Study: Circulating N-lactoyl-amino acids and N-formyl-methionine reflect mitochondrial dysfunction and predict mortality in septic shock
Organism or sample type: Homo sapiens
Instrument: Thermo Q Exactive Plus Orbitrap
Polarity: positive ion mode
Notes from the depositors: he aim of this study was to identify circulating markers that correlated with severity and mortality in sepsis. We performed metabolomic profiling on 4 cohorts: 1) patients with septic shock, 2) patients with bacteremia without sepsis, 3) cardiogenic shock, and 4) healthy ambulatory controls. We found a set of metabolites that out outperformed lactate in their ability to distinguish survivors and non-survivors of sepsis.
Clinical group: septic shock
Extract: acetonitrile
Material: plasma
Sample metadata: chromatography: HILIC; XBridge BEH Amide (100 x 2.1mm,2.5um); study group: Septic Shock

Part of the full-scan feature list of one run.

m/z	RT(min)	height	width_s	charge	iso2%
203.139	2.73	1.2e5	10	-	-
536.226	2.73	1.0e5	10	-	-
512.121	2.75	1.4e6	23	-	-
74.096	2.75	1.2e6	67	-	-
450.321	2.75	1.0e6	28	-	-
146.060	2.75	9.3e5	10	1	-
432.311	2.75	9.2e5	28	-	-
570.860	2.75	6.6e5	17	-	-
414.300	2.75	5.8e5	28	1	-
167.093	2.75	5.1e5	12	-	-
472.303	2.75	4.4e5	26	1	-
377.145	2.75	3.9e5	23	1	-
645.228	2.75	2.3e5	19	-	-
267.078	2.75	2.2e5	10	-	-
494.268	2.75	2.1e5	14	-	-
171.113	2.75	2.1e5	13	-	-
209.064	2.75	1.7e5	8	-	-
288.200	2.75	1.6e5	14	-	-
257.113	2.75	1.5e5	13	-	-
183.077	2.75	1.3e5	12	-	-
291.170	2.75	1.2e5	16	-	-
144.982	2.75	1.2e5	35	-	-
310.116	2.75	1.1e5	17	-	-
164.038	2.75	1.0e5	21	-	-
187.083	2.75	9.7e4	8	-	-
160.095	2.76	1.1e6	24	-	-
300.217	2.76	1.1e6	16	1	-
548.346	2.76	8.8e5	16	2	-
526.332	2.76	7.1e5	14	2	-
388.161	2.76	3.7e5	10	1	-
387.121	2.76	3.1e5	20	-	-
696.422	2.76	2.5e5	24	1	-
586.135	2.76	1.5e5	17	-	-
288.234	2.76	1.5e5	14	-	-
201.112	2.76	1.4e5	13	-	-
331.231	2.76	1.3e5	15	-	-
284.116	2.76	1.2e5	24	-	-
591.317	2.76	1.1e5	15	-	-
531.220	2.76	1.0e5	24	-	-
128.088	2.76	9.8e4	5	-	-
